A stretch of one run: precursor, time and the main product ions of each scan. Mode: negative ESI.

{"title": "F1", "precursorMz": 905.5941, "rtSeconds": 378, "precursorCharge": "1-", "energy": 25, "mzs": [146.082, 217.119, 277.123, 301.203, 599.470, 658.489, 859.584], "intensities": [13, 7, 100, 4, 4, 8, 6]}

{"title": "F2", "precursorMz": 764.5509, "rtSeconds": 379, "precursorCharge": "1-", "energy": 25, "mzs": [84.949, 84.956, 191.131, 191.153, 764.550], "intensities": [3, 1, 1, 1, 100]}

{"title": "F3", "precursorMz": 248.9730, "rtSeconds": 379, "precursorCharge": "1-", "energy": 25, "mzs": [112.985, 154.974, 226.740, 248.973], "intensities": [3, 1, 1, 100]}

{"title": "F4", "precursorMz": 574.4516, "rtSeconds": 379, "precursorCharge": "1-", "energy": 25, "mzs": [143.608, 574.451], "intensities": [1, 100]}

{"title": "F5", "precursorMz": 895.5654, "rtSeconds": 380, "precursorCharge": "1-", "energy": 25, "mzs": [78.032, 115.920, 130.951, 226.997, 227.021, 277.122, 301.217, 327.232, 895.567], "intensities": [14, 17, 17, 28, 33, 100, 25, 25, 92]}

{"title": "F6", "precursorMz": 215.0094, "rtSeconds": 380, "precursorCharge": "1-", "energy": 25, "mzs": [215.009, 215.048, 215.058, 215.128], "intensities": [100, 1, 1, 1]}

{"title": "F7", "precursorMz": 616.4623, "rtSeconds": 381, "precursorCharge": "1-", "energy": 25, "mzs": [301.206, 301.242, 350.237, 616.462], "intensities": [4, 3, 83, 100]}

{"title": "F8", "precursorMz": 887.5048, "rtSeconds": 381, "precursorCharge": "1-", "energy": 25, "mzs": [110.932, 145.857, 169.061, 279.233, 329.249, 423.507, 819.518], "intensities": [8, 7, 6, 100, 92, 7, 86]}

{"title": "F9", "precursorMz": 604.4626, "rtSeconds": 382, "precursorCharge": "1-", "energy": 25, "mzs": [141.937, 168.041, 175.943, 301.212, 315.030, 350.236, 411.764, 604.462], "intensities": [1, 1, 1, 2, 1, 4, 1, 100]}

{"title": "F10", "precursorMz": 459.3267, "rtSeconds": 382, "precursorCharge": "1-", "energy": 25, "mzs": [230.208, 427.143, 459.327], "intensities": [2, 2, 100]}

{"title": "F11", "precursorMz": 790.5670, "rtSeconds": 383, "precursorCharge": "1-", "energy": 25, "mzs": [141.906, 295.228, 298.798, 624.862, 730.512, 790.566], "intensities": [3, 6, 3, 3, 7, 100]}

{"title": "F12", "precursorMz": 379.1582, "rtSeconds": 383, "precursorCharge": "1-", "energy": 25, "mzs": [99.925, 115.919, 116.928, 131.945, 154.110, 174.955, 301.232, 379.158], "intensities": [16, 12, 26, 2, 2, 19, 4, 100]}

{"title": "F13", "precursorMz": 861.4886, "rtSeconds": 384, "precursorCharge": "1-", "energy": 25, "mzs": [110.928, 226.777, 255.799, 259.243, 279.233, 281.249, 301.216, 303.232, 793.504], "intensities": [5, 11, 4, 5, 87, 19, 5, 78, 100]}

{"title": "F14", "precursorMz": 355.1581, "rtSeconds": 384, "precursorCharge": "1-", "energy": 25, "mzs": [91.975, 99.925, 115.920, 116.928, 208.263, 227.228, 301.229, 355.158], "intensities": [3, 8, 5, 26, 4, 7, 6, 100]}

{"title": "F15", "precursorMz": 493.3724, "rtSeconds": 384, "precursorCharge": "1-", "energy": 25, "mzs": [81.094, 88.944, 149.128, 294.702, 301.218, 365.361, 457.725, 479.910, 493.372], "intensities": [2, 2, 2, 2, 3, 3, 2, 2, 100]}

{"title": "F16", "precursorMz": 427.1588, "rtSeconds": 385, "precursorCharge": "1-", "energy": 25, "mzs": [79.048, 98.941, 99.925, 115.920, 116.928, 427.155], "intensities": [18, 16, 81, 100, 31, 44]}

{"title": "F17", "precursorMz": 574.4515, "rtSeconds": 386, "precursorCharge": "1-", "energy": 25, "mzs": [574.451], "intensities": [100]}

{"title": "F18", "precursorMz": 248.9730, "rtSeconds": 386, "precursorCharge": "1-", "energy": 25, "mzs": [112.985, 154.973, 248.973], "intensities": [2, 1, 100]}

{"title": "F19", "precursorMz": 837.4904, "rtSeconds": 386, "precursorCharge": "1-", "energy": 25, "mzs": [279.233, 769.503], "intensities": [100, 44]}

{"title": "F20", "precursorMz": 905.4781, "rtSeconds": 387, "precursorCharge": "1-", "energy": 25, "mzs": [152.995, 241.012, 277.121, 279.233, 303.233, 439.225, 601.280, 769.503], "intensities": [4, 10, 6, 100, 17, 4, 4, 63]}

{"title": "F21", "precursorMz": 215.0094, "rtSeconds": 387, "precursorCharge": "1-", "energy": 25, "mzs": [214.960, 215.009, 215.048, 215.058, 215.127], "intensities": [1, 100, 1, 1, 1]}

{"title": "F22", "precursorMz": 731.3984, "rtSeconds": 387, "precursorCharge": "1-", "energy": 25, "mzs": [100.932, 115.920, 158.975, 301.236, 687.523], "intensities": [8, 100, 90, 5, 5]}

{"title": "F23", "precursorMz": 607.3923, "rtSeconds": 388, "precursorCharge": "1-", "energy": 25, "mzs": [96.957, 217.120, 277.123, 277.154, 301.216, 384.127, 607.387], "intensities": [6, 8, 100, 9, 10, 6, 10]}

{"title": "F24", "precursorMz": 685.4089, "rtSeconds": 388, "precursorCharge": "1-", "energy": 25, "mzs": [112.985], "intensities": [100]}

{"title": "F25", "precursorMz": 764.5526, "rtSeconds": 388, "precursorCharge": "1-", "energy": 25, "mzs": [84.950, 158.976, 241.180, 255.233, 264.802, 764.551], "intensities": [4, 3, 2, 2, 2, 100]}

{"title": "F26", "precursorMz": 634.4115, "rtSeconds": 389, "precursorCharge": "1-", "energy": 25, "mzs": [99.033, 223.867, 277.123, 278.126, 283.779, 301.202, 301.241], "intensities": [25, 21, 100, 49, 27, 48, 47]}

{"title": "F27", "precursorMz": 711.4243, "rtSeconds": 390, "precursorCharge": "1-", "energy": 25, "mzs": [112.985, 139.006], "intensities": [100, 7]}

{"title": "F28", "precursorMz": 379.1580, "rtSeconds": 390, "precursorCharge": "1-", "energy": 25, "mzs": [99.925, 110.934, 115.920, 116.928, 174.955, 227.032, 242.942, 301.217, 375.127, 379.158], "intensities": [21, 3, 12, 28, 24, 5, 4, 5, 5, 100]}

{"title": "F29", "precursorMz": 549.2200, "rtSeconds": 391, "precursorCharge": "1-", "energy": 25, "mzs": [110.934, 138.915, 152.070, 301.232, 361.947, 374.339, 474.196, 503.213], "intensities": [27, 28, 28, 85, 26, 26, 31, 100]}

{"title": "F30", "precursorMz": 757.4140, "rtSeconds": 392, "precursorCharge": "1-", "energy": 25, "mzs": [100.933, 115.920, 158.975], "intensities": [8, 100, 93]}

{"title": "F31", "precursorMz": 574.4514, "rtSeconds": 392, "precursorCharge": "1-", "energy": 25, "mzs": [87.648, 97.793, 226.741, 275.554, 301.234], "intensities": [43, 45, 100, 46, 67]}

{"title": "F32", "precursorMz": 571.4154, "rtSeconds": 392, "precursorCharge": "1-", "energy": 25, "mzs": [128.070, 130.032, 146.081, 199.107, 217.119, 226.797, 229.101, 259.112, 277.122, 301.221, 310.313, 311.296, 381.348, 441.349, 571.413], "intensities": [10, 19, 15, 4, 9, 7, 4, 22, 100, 4, 4, 59, 5, 4, 4]}

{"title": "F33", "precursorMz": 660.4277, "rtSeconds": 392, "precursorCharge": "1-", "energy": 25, "mzs": [81.519, 95.811, 98.265, 116.206, 117.270, 123.570, 161.309, 191.614, 195.044, 218.473, 309.168, 342.615, 575.452], "intensities": [73, 62, 79, 56, 59, 68, 61, 59, 71, 65, 63, 66, 100]}

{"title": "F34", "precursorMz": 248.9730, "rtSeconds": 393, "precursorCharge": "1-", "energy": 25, "mzs": [112.985, 154.973, 248.973], "intensities": [3, 1, 100]}

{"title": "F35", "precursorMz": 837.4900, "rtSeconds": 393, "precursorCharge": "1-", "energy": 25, "mzs": [279.233, 769.502], "intensities": [100, 58]}

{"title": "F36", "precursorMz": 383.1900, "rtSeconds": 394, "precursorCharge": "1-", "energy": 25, "mzs": [99.925, 116.928, 280.785, 301.215, 371.191, 383.189], "intensities": [11, 20, 4, 10, 5, 100]}

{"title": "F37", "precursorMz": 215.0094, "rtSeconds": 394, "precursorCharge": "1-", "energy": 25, "mzs": [214.961, 214.971, 215.009, 215.048, 215.059, 215.128], "intensities": [1, 1, 100, 1, 1, 1]}

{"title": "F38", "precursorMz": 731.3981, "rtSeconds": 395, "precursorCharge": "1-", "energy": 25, "mzs": [100.933, 115.920, 158.975, 289.710, 301.225, 579.811], "intensities": [8, 100, 90, 4, 10, 4]}

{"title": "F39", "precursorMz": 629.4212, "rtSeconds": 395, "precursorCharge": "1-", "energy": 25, "mzs": [277.123, 301.230, 323.294], "intensities": [100, 37, 26]}

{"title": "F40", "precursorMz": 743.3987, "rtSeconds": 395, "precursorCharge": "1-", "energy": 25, "mzs": [100.932, 110.931, 115.920, 158.975, 220.200, 228.089, 251.203, 253.216, 255.232, 277.218, 279.232], "intensities": [7, 5, 99, 100, 5, 8, 4, 7, 6, 7, 12]}

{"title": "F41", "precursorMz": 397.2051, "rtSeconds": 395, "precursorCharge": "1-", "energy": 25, "mzs": [84.925, 99.925, 110.932, 115.920, 116.928, 146.923, 168.046, 192.928, 200.166, 297.908, 301.224, 353.216, 380.711, 385.205, 397.206], "intensities": [1, 5, 1, 4, 23, 2, 2, 3, 1, 1, 1, 2, 1, 3, 100]}

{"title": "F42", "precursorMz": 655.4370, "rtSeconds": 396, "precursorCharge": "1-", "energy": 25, "mzs": [110.935, 130.032, 130.051, 146.025, 146.081, 217.119, 230.120, 259.113, 277.122, 348.331, 349.310, 408.333], "intensities": [8, 6, 6, 5, 12, 6, 10, 8, 100, 7, 29, 9]}

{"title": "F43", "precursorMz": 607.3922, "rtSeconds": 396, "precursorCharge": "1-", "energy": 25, "mzs": [144.051, 204.878, 277.121, 301.227, 315.046], "intensities": [17, 17, 100, 69, 24]}

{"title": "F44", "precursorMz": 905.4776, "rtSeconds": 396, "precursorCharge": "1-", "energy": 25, "mzs": [152.995, 163.821, 241.011, 279.233, 301.223, 303.233, 439.224, 769.505, 837.504], "intensities": [5, 4, 5, 100, 14, 12, 4, 78, 5]}

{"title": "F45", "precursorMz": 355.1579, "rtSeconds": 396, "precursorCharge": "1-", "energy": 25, "mzs": [99.924, 115.920, 116.927, 153.825, 168.039, 293.031, 301.217, 355.158], "intensities": [5, 5, 21, 3, 3, 3, 10, 100]}

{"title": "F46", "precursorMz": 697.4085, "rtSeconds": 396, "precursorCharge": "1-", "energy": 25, "mzs": [110.934, 112.985, 134.852, 168.816, 197.075, 545.479], "intensities": [7, 100, 6, 6, 5, 6]}

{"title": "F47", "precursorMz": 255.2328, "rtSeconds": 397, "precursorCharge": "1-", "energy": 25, "mzs": [186.929, 255.233], "intensities": [3, 100]}

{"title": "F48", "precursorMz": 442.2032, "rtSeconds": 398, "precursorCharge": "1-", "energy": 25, "mzs": [76.047, 99.925, 115.919, 144.921, 152.832, 167.127, 181.049, 238.007, 301.211, 301.245, 397.205, 412.845], "intensities": [11, 41, 49, 27, 11, 12, 11, 13, 22, 21, 100, 13]}

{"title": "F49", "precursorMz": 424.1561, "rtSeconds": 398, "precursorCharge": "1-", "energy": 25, "mzs": [88.974, 99.925, 115.920, 116.927, 160.002, 160.028, 356.399, 379.158, 407.309], "intensities": [23, 100, 83, 49, 23, 22, 25, 76, 22]}

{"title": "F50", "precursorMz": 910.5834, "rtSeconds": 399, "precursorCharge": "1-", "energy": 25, "mzs": [102.070, 112.985, 158.975, 168.041, 283.263, 297.221, 301.213, 341.213, 395.147, 508.342, 850.554], "intensities": [9, 13, 11, 13, 100, 23, 23, 31, 10, 30, 17]}

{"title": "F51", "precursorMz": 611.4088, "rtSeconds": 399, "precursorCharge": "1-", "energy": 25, "mzs": [124.639, 156.047, 176.153, 301.212], "intensities": [33, 31, 31, 100]}

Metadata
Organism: Mus musculus
Acquired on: Thermo Q Exactive Plus Orbitrap
Run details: method: negative mode, reversed phase C18; genotype: wild type; treatment: 24 h fasting, no NAC; material: liver; chromatography: Reversed phase; ACQUITY UPLC CSH C18 (100 x 2.1mm,1.7um)
Study: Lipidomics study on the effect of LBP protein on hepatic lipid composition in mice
